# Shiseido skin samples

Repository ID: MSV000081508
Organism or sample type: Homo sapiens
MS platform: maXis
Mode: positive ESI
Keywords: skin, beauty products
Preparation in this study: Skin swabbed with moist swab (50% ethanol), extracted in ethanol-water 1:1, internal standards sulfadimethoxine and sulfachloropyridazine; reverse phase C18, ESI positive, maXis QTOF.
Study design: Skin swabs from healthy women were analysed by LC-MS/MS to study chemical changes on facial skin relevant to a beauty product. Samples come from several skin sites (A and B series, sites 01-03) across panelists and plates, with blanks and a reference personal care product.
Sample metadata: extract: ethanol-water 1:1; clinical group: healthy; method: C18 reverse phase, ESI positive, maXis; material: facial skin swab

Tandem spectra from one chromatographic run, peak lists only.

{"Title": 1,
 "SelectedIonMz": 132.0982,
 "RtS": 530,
 "data": [[86.114,521],[111.016,172],[116.971,656],[117.955,350],[118.964,534],[119.015,479],[132.100,1000]]}

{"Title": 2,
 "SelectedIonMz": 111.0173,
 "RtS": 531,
 "data": [[88.005,522],[92.050,526],[94.068,412],[97.008,247],[98.960,292],[109.021,1000]]}

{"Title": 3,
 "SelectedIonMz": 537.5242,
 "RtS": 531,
 "data": [[281.294,262],[282.279,1000],[282.979,32],[283.281,260],[299.304,304],[300.307,42],[369.786,32]]}

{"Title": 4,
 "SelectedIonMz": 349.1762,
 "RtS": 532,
 "data": [[281.169,116],[303.832,97],[344.842,47],[347.193,108],[349.180,1000]]}

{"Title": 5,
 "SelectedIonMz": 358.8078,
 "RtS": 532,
 "data": [[184.885,494],[190.898,1000],[191.015,639],[257.081,443],[265.039,443],[293.131,474],[300.109,335],[312.201,203],[313.193,329],[338.871,335]]}

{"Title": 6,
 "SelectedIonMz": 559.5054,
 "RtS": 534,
 "data": [[133.085,397],[158.964,378],[184.886,293],[223.068,392],[230.896,446],[314.942,487],[342.769,1000],[342.979,468],[463.371,311],[512.685,320],[534.650,270],[556.428,302],[556.673,324],[557.995,320]]}

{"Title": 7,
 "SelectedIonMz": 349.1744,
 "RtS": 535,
 "data": [[152.979,153],[179.157,153],[282.821,796],[346.198,288],[347.213,1000]]}

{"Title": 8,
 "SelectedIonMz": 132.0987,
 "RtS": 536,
 "data": [[86.108,145],[101.008,165],[109.023,213],[115.963,217],[117.963,91],[118.963,87],[132.102,1000]]}

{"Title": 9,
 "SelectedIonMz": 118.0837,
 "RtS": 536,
 "data": [[99.513,215],[118.086,1000]]}

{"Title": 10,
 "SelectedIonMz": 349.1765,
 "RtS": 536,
 "data": [[181.860,531],[198.874,903],[255.107,1000],[292.121,496],[308.133,779],[346.093,425]]}

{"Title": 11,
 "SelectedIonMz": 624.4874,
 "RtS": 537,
 "data": [[208.908,346],[283.274,409],[308.220,886],[321.266,333],[323.274,333],[334.275,481],[343.090,342],[375.195,325],[376.284,1000],[377.283,818],[402.334,709],[512.717,413],[621.286,380],[622.538,430]]}

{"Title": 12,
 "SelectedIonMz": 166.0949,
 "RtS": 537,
 "data": [[95.057,208],[124.084,1000],[125.088,511],[149.074,316],[166.096,869]]}

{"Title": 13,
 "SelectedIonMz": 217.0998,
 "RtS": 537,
 "data": [[169.950,703],[198.090,835],[200.926,1000]]}

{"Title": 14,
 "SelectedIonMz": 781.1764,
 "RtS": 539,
 "data": [[83.048,57],[209.023,66],[299.059,150],[359.028,61],[362.024,88],[371.104,81],[372.111,59],[373.102,78],[374.102,90],[446.121,59],[449.110,65],[521.142,69],[582.282,56],[781.186,1000]]}

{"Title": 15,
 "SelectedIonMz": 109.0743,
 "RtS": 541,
 "data": [[109.074,1000],[109.093,336]]}

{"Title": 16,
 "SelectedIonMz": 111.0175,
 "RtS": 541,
 "data": [[89.000,1000],[97.956,743]]}

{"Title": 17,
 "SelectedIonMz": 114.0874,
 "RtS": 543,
 "data": [[114.064,258],[114.090,1000]]}

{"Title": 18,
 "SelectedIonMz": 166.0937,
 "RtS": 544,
 "data": [[92.004,44],[106.901,179],[125.077,162],[139.083,126],[150.067,138],[166.093,1000]]}

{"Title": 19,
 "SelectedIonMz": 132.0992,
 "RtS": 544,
 "data": [[90.503,501],[99.513,934],[100.516,305],[108.516,320],[109.516,357],[118.525,288],[132.098,1000]]}

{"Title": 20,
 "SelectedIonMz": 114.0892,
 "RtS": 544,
 "data": [[102.016,169],[114.092,1000]]}

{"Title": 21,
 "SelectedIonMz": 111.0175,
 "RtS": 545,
 "data": [[92.048,362],[97.009,755],[98.005,1000],[100.013,968]]}

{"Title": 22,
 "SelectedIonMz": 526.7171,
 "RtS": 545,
 "data": [[190.055,242],[190.900,1000],[191.905,169],[208.912,256],[226.921,268],[244.111,189],[301.147,183],[302.054,206],[310.846,211],[399.808,127],[437.740,239],[490.473,166],[515.830,175],[524.420,161]]}

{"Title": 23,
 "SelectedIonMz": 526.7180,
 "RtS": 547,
 "data": [[173.130,150],[183.062,95],[190.043,120],[190.901,1000],[191.899,176],[208.910,640],[304.811,127],[308.874,133],[359.964,90],[360.213,112],[417.188,122],[477.994,155],[490.768,112],[501.988,79]]}

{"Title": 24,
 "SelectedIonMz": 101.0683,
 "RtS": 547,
 "data": [[100.510,128],[101.046,128],[101.071,1000]]}

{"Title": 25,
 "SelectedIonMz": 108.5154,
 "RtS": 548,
 "data": [[108.076,1000]]}

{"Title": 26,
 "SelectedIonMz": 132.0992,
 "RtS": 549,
 "data": [[84.943,500],[86.094,917],[101.010,625],[118.969,618],[132.103,1000]]}

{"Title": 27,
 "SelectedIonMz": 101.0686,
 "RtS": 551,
 "data": [[100.077,200],[100.113,193],[101.068,1000],[101.085,162]]}

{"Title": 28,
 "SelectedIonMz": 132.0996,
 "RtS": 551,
 "data": [[86.098,886],[110.018,402],[115.964,260],[116.971,285],[120.047,82],[132.101,1000]]}

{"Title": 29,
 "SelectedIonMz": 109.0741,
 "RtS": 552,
 "data": [[109.076,1000]]}

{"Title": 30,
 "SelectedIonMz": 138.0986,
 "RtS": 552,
 "data": [[95.034,864],[111.099,1000]]}

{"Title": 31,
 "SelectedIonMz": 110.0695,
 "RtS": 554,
 "data": [[104.925,32],[110.071,1000]]}

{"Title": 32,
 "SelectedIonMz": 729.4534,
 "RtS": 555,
 "data": [[111.110,337],[117.091,561],[216.179,309],[244.207,291],[249.197,344],[289.831,291],[291.234,316],[301.201,291],[383.369,937],[384.367,344],[460.988,484],[727.007,509],[727.174,396],[727.499,1000]]}

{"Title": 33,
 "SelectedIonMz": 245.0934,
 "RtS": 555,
 "data": [[125.979,657],[181.978,815],[186.991,157],[189.091,1000]]}

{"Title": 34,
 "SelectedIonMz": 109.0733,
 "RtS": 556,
 "data": [[108.081,100],[109.041,52],[109.076,1000],[109.113,71]]}

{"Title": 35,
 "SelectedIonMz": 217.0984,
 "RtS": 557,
 "data": [[80.949,690],[90.972,160],[148.077,1000],[153.941,550]]}

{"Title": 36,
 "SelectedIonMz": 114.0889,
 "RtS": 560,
 "data": [[85.026,28],[114.092,1000]]}

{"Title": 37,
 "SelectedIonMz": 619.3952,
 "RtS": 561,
 "data": [[218.918,414],[226.954,465],[284.807,465],[300.882,429],[344.754,379],[383.361,641],[383.752,550],[384.367,717],[469.380,505],[521.413,495],[551.314,374],[616.953,1000],[617.438,449],[617.584,545]]}

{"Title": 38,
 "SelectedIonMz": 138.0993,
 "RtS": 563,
 "data": [[137.054,150],[137.082,650],[137.104,436],[138.102,1000]]}

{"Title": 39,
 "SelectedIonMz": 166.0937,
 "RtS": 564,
 "data": [[107.059,370],[124.086,1000],[125.079,741],[126.055,442],[149.029,514]]}

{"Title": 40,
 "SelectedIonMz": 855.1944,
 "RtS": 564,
 "data": [[115.071,540],[364.200,540],[372.097,835],[373.106,554],[416.788,568],[431.093,705],[462.786,648],[543.156,1000],[545.400,619],[563.366,583],[604.436,568],[650.860,698],[691.943,893],[852.888,540]]}

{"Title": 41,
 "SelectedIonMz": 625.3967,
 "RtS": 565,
 "data": [[176.985,289],[184.891,193],[235.165,240],[347.861,196],[444.772,193],[456.970,319],[458.181,199],[491.032,229],[529.463,226],[530.771,199],[579.955,283],[622.064,313],[622.936,520],[623.431,1000]]}

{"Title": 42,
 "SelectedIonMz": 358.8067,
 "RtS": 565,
 "data": [[146.910,254],[185.019,241],[190.901,827],[208.912,1000],[220.978,259],[240.995,414],[291.136,436],[337.842,291]]}

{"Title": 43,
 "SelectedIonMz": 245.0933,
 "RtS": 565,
 "data": [[151.985,235],[152.154,141],[199.951,161],[205.076,289],[245.096,1000]]}

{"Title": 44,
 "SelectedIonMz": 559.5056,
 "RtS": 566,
 "data": [[217.101,786],[225.076,641],[226.948,695],[227.239,832],[254.976,664],[283.280,748],[284.806,1000],[342.772,611],[354.810,633],[447.304,687],[501.164,633],[532.363,527],[556.476,863],[557.346,733]]}

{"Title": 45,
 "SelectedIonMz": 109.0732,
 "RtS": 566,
 "data": [[109.076,1000]]}

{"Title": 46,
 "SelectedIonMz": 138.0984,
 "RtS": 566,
 "data": [[137.104,719],[138.111,1000],[138.238,47]]}

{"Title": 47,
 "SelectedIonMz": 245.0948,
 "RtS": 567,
 "data": [[124.088,740],[160.988,710],[162.127,670],[164.098,660],[204.980,350],[228.874,1000]]}

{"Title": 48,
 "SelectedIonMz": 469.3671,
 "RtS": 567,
 "data": [[80.950,562],[104.971,888],[216.928,854],[217.096,922],[275.218,741],[285.807,640],[302.822,1000],[344.799,977],[354.806,506],[362.769,596],[404.046,753],[424.742,629],[433.177,596],[463.288,528]]}

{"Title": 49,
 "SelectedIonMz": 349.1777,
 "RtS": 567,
 "data": [[180.869,94],[223.017,106],[238.146,79],[269.923,30],[291.717,33],[292.023,13],[293.094,54],[308.105,105],[330.214,57],[349.181,1000]]}

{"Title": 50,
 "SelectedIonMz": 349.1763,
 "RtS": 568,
 "data": [[123.053,792],[180.877,844],[191.067,610],[214.048,948],[280.150,1000],[289.051,896],[291.054,584],[291.170,182],[326.967,961],[347.669,325]]}

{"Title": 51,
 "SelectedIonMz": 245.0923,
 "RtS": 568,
 "data": [[107.966,1000],[122.096,949],[124.085,405],[176.067,317],[202.131,962],[243.292,975]]}

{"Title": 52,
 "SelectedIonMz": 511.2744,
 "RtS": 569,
 "data": [[142.938,1000],[144.934,430],[165.115,198],[217.935,112],[226.952,204],[284.108,121],[284.844,139],[301.198,168],[349.044,127],[390.978,166],[463.949,114],[465.721,177],[465.829,202],[469.371,127]]}

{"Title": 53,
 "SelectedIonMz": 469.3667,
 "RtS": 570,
 "data": [[185.884,532],[216.932,766],[230.109,766],[234.970,734],[235.970,766],[284.814,755],[311.381,202],[330.850,766],[424.175,596],[449.756,1000],[451.438,905]]}

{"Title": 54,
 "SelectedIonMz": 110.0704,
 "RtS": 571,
 "data": [[93.046,88],[99.513,965],[110.067,1000]]}

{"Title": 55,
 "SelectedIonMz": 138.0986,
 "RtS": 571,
 "data": [[98.958,310],[138.102,1000]]}

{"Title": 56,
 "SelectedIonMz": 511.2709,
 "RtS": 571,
 "data": [[142.938,1000],[147.000,131],[160.948,290],[178.957,149],[204.986,90],[216.918,111],[227.947,80],[284.905,80],[341.880,97],[345.240,79],[378.885,66],[412.818,73],[469.377,66],[471.380,65]]}

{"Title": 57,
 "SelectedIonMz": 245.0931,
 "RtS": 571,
 "data": [[190.044,654],[226.210,489],[231.067,1000]]}

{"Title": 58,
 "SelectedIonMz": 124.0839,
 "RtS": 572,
 "data": [[107.060,7],[124.086,1000]]}

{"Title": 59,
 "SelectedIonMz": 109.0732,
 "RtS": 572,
 "data": [[93.044,183],[109.075,1000]]}

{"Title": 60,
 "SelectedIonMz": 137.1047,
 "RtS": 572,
 "data": [[119.953,404],[122.086,298],[137.102,1000]]}

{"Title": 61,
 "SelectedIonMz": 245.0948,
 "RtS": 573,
 "data": [[124.088,786],[158.967,911],[159.083,223],[162.962,741],[167.138,1000],[176.056,303],[227.198,884]]}

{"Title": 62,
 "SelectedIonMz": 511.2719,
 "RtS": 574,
 "data": [[142.938,1000],[144.935,167],[160.949,45],[162.047,59],[176.070,58],[191.125,41],[226.952,32],[284.917,50],[298.893,36],[300.107,48],[442.057,32],[465.773,48],[469.376,31]]}

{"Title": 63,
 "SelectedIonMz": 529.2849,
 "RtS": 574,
 "data": [[142.936,1000],[158.961,130],[190.898,149],[191.897,207],[296.255,80],[304.992,33],[415.959,105],[502.655,37],[511.276,329],[512.267,226],[512.303,85],[529.286,321]]}

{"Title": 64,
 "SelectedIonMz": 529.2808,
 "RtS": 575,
 "data": [[142.938,1000],[160.947,234],[162.904,142],[190.895,168],[208.085,128],[226.949,137],[230.033,122],[252.040,126],[395.811,125],[511.286,898],[511.412,122],[512.277,282],[527.250,122],[529.285,267]]}

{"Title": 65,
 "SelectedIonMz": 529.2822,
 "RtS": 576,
 "data": [[80.947,101],[142.939,1000],[160.948,104],[190.890,65],[204.986,63],[208.917,87],[222.971,78],[333.164,81],[364.846,74],[508.970,119],[511.280,712],[512.283,167],[513.291,62],[525.287,77]]}

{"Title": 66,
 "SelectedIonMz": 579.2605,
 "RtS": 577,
 "data": [[112.044,61],[125.131,56],[137.133,96],[142.936,303],[161.135,56],[164.920,1000],[166.916,93],[189.166,78],[210.925,287],[211.209,66],[397.374,153],[398.372,97],[444.283,61],[577.508,54]]}

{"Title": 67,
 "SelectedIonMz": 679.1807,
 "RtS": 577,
 "data": [[142.938,1000],[160.947,130],[164.917,136],[262.852,135],[264.848,303],[274.892,136],[310.851,476],[311.852,211],[328.865,247],[366.801,127],[445.105,156],[511.286,379],[512.282,142],[529.292,196]]}

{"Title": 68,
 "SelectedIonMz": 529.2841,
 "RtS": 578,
 "data": [[123.052,78],[142.936,1000],[144.933,232],[158.912,145],[160.943,88],[192.963,81],[210.915,110],[226.947,111],[261.009,98],[336.985,121],[362.933,77],[412.739,88],[511.281,326],[529.291,113]]}

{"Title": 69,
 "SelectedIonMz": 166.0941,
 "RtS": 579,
 "data": [[107.057,96],[124.088,164],[126.081,88],[148.085,93],[166.097,1000]]}

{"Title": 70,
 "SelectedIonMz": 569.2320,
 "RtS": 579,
 "data": [[164.077,84],[164.923,1000],[175.036,108],[200.894,319],[202.889,115],[208.932,88],[218.906,133],[247.236,84],[268.966,96],[298.872,106],[324.881,88],[524.808,95],[566.554,84],[569.240,96]]}

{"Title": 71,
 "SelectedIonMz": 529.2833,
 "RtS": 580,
 "data": [[132.979,127],[142.938,1000],[158.910,109],[190.901,183],[191.114,129],[226.951,202],[294.951,112],[362.994,113],[511.285,518],[512.285,353],[513.312,106],[514.753,108],[527.258,135],[529.287,145]]}

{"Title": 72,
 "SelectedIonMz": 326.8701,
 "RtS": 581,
 "data": [[90.975,1000],[158.963,671],[184.982,119],[189.072,146],[219.094,114],[225.082,180],[245.882,246],[260.945,146],[261.899,354],[302.922,203],[325.251,220]]}

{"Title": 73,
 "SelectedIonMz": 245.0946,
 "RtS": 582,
 "data": [[124.084,100],[177.064,130],[205.101,115],[227.093,59],[245.096,1000]]}

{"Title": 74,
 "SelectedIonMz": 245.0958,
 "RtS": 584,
 "data": [[124.087,164],[168.093,138],[179.977,145],[186.993,121],[200.025,149],[245.099,1000]]}

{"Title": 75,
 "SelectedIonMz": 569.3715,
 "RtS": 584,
 "data": [[125.085,106],[158.962,152],[164.920,605],[182.981,75],[200.896,222],[202.887,80],[233.910,90],[334.903,67],[345.145,86],[358.965,78],[441.270,59],[451.107,67],[499.896,106],[569.375,1000]]}

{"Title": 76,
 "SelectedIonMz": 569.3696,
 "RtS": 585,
 "data": [[90.975,302],[164.921,1000],[184.881,366],[200.897,672],[226.954,543],[333.060,222],[343.226,238],[344.794,225],[366.842,248],[369.362,277],[430.917,286],[566.984,257],[567.436,235],[569.378,608]]}

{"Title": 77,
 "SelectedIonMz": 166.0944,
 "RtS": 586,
 "data": [[96.079,821],[108.079,774],[124.088,623],[127.120,1000]]}

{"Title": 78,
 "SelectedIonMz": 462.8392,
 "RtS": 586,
 "data": [[90.977,302],[158.960,307],[158.983,214],[209.075,407],[226.950,1000],[274.949,365],[294.932,433],[302.807,420],[312.943,323],[414.751,517],[442.893,340],[446.953,227],[460.280,252],[460.977,302]]}

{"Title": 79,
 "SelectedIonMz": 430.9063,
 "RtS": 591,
 "data": [[90.974,210],[135.001,112],[158.970,410],[177.089,190],[226.949,1000],[261.959,96],[263.137,129],[294.930,143],[295.089,241],[305.168,98],[342.046,153],[350.186,161],[429.256,169],[429.315,251]]}

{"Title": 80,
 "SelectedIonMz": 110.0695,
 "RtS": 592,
 "data": [[108.515,162],[110.072,1000]]}

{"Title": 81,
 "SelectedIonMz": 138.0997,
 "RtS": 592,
 "data": [[121.072,50],[138.102,1000]]}

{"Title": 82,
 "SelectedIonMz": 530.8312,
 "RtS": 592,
 "data": [[90.973,436],[142.937,477],[158.959,812],[176.970,312],[211.045,436],[226.955,1000],[258.952,399],[262.910,362],[294.939,486],[355.928,316],[371.346,358],[400.823,330],[512.271,312],[528.399,381]]}

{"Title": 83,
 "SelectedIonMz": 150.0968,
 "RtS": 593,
 "data": [[122.084,251],[134.070,224],[150.100,1000]]}

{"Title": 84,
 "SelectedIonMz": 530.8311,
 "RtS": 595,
 "data": [[90.976,140],[142.934,184],[158.962,91],[162.046,102],[192.033,133],[226.951,1000],[226.985,99],[227.958,121],[230.979,146],[325.917,124],[327.867,148],[401.965,110],[420.788,108],[528.639,118]]}

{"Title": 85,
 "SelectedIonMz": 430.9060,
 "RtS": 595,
 "data": [[158.962,799],[226.949,1000],[227.947,74],[314.842,67],[362.926,203],[368.965,88],[411.001,64]]}

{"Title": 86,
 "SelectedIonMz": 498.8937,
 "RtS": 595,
 "data": [[90.975,391],[158.972,164],[176.997,213],[190.908,125],[220.905,146],[226.948,1000],[294.938,336],[314.951,174],[337.107,190],[360.977,141],[362.832,148],[362.923,299],[430.909,178],[434.853,153]]}

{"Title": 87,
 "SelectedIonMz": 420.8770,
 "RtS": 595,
 "data": [[158.964,194],[216.922,1000],[218.909,290],[226.954,273],[240.923,245],[282.000,253],[283.283,200],[308.897,175],[352.894,355],[368.911,245],[372.261,217],[419.229,225],[419.262,177]]}

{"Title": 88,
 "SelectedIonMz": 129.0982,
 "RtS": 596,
 "data": [[128.083,122],[129.066,155],[129.100,1000],[129.390,18]]}

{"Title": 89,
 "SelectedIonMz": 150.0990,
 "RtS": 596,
 "data": [[108.072,177],[132.968,140],[134.082,128],[150.102,1000]]}

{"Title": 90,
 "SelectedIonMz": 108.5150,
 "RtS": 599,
 "data": [[87.004,411],[88.024,193],[89.962,841],[90.947,220],[92.947,117],[96.009,215],[97.027,417],[97.933,76],[98.013,1000],[98.960,189],[98.972,185],[99.906,35]]}

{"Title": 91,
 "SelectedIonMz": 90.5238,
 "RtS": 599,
 "data": [[79.019,275],[87.005,47],[88.022,1000]]}
